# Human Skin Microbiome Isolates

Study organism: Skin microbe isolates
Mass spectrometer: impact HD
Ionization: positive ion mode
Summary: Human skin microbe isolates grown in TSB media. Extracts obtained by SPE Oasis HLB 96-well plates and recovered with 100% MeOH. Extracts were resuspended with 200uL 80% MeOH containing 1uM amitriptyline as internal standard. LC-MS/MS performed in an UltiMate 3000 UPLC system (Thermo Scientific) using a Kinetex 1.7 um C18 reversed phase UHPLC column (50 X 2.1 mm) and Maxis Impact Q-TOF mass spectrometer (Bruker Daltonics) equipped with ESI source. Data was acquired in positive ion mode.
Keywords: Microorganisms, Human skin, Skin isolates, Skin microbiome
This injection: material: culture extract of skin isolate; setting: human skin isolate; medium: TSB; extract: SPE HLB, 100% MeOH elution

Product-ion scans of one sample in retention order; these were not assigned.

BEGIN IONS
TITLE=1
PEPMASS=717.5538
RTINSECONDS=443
84.9963 14
108.9997 19
109.0720 15
123.0904 16
127.0129 28
137.1079 22
145.0250 45
151.1244 14
207.1922 17
225.2045 20
313.2629 22
369.2557 100
370.2590 27
387.2665 35
END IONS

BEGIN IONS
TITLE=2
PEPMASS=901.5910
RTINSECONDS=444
369.2537 1
370.2599 1
739.5354 3
740.5399 1
901.5909 100
END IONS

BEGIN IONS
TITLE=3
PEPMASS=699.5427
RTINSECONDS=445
95.0569 16
109.0728 18
127.0146 20
299.0459 18
311.2840 97
312.2863 34
313.2621 100
314.2661 25
341.2584 19
355.0592 57
359.0231 17
369.2558 99
370.2600 31
696.6487 18
END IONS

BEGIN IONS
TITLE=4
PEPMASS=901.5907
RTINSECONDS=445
739.5385 2
740.5381 1
901.5905 100
END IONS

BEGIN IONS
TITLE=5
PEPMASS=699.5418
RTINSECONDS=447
108.9998 14
111.0878 14
223.0465 11
299.0484 18
311.2843 100
312.2834 24
313.2632 57
314.2666 11
341.2601 12
355.0597 18
369.2563 60
370.2566 12
696.6485 17
697.6505 14
END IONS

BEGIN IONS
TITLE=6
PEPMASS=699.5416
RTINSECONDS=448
108.9996 7
151.1244 7
299.0464 6
299.2493 9
311.2826 100
312.2851 26
313.2650 23
355.0611 24
359.0187 9
369.2564 25
370.2603 7
696.6459 15
697.3430 7
697.6528 12
END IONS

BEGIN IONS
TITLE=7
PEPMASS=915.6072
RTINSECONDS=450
370.2613 1
388.2726 1
753.5455 2
754.5680 1
915.6078 100
END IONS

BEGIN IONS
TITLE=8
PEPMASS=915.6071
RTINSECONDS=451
753.5520 2
754.5517 1
915.6076 100
END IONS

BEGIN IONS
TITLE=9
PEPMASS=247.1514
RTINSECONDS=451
107.0315 7
120.0543 11
124.0598 100
125.0625 10
148.0632 35
154.0476 4
165.0924 13
END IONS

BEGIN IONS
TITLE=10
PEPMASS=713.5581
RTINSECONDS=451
95.0556 14
108.9993 16
109.0718 11
111.0876 10
123.0905 12
127.0122 9
207.1922 15
237.0623 17
327.2782 81
328.2831 17
355.0586 18
355.2770 26
369.2562 100
370.2593 26
END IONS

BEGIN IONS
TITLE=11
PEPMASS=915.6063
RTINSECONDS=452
753.5494 2
754.5473 1
915.6058 100
END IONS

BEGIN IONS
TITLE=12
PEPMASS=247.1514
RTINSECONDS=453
107.0329 12
120.0548 4
124.0600 100
148.0630 27
165.0896 7
END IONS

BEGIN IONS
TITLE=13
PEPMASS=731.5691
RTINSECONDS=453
97.0706 11
108.9997 17
109.0725 14
111.0884 14
123.0898 15
127.0130 21
137.1074 20
145.0251 44
207.1922 16
225.2043 23
327.2806 18
369.2548 100
370.2589 24
387.2669 33
END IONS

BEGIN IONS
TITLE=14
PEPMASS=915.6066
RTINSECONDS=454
753.5521 3
754.5555 1
915.6068 100
END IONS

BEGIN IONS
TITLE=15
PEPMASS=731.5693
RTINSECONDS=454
95.0548 12
108.9999 15
109.0726 11
111.0887 13
123.0900 15
127.0126 25
137.1074 19
145.0255 48
207.1914 16
225.2049 23
327.2796 23
369.2553 100
370.2587 24
387.2675 34
END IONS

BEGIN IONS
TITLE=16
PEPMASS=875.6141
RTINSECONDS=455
109.0002 11
127.0125 19
183.0416 13
201.0565 10
225.2051 8
299.2466 20
325.2613 12
327.2786 100
328.2843 22
355.2740 10
369.2545 96
370.2565 20
387.2621 14
551.5015 11
END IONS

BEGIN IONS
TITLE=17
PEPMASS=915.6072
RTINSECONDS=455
753.5482 2
754.5563 1
915.6069 100
END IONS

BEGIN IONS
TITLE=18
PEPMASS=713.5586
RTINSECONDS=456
95.0548 15
108.9991 14
123.0913 11
127.0124 15
137.1067 11
183.0453 16
299.2479 18
327.2794 76
328.2835 25
355.2748 12
369.2549 100
370.2583 33
497.2796 18
713.5646 12
END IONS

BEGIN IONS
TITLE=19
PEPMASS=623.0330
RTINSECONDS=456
289.9307 7
331.9440 12
351.9497 9
353.9474 8
393.9644 25
413.9719 17
415.9672 13
455.9839 22
475.9891 28
477.9847 41
540.0040 100
541.0060 9
558.0152 35
623.0317 84
END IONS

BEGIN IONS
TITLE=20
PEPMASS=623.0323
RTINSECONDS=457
289.9312 8
331.9427 13
351.9499 10
393.9635 25
413.9707 21
415.9662 19
455.9826 21
457.9777 7
475.9897 23
477.9854 38
540.0034 100
541.0065 9
558.0148 35
623.0317 79
END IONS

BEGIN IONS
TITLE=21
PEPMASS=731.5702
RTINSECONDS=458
84.9963 14
95.0551 19
109.0716 18
111.0893 24
127.0145 22
137.1055 24
145.0259 47
207.1928 21
225.2057 22
243.2179 22
327.2812 21
369.2552 100
370.2570 36
387.2660 40
END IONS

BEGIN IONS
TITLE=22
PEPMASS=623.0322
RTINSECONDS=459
289.9317 6
331.9458 15
351.9505 10
373.9547 6
393.9627 28
413.9704 12
415.9655 18
455.9803 21
475.9904 21
477.9856 41
540.0031 100
541.0058 9
558.0153 41
623.0310 91
END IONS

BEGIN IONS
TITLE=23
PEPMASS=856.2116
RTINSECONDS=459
223.0464 12
284.9991 11
299.0495 23
300.0522 14
301.0488 14
355.0612 43
356.0611 28
357.0597 41
358.0595 18
359.0206 16
360.0218 15
361.0201 15
431.0825 12
856.2110 100
END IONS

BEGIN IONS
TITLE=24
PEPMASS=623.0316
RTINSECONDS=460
289.9301 10
331.9426 16
351.9519 10
353.9481 8
393.9623 29
413.9691 20
415.9647 16
455.9814 26
475.9890 28
477.9859 44
540.0041 100
541.0068 11
558.0138 45
623.0298 84
END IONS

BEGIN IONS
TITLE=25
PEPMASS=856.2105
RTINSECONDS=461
223.0482 17
299.0494 19
300.0493 13
301.0487 20
355.0608 51
356.0608 23
357.0584 46
358.0574 12
359.0180 12
360.0226 12
361.0172 22
362.0175 13
431.0820 13
856.2105 100
END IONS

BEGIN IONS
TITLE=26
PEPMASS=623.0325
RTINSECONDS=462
289.9326 9
290.9154 7
331.9436 14
393.9644 21
413.9711 15
415.9662 14
455.9828 19
457.9773 6
475.9918 30
477.9854 44
540.0039 100
541.0045 11
558.0150 37
623.0318 79
END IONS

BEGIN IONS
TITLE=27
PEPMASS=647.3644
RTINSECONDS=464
211.1196 1
291.1027 2
441.2853 2
632.2708 1
644.4706 3
645.4597 3
645.5050 2
645.5729 2
647.3646 100
END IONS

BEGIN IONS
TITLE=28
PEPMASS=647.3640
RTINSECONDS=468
95.0541 1
291.0967 1
347.1655 2
608.4230 5
609.4338 3
644.5995 1
645.4307 1
645.4931 5
645.5474 2
647.3641 100
END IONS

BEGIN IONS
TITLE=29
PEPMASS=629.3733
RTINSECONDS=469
123.0159 9
223.0446 12
284.9927 7
299.0481 8
355.0625 14
458.1960 12
513.2510 12
514.2593 22
571.5052 8
627.3793 7
627.4738 7
627.5260 12
627.5659 12
629.3748 100
END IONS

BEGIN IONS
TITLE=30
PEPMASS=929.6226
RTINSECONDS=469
355.0565 3
767.5702 4
929.6208 100
END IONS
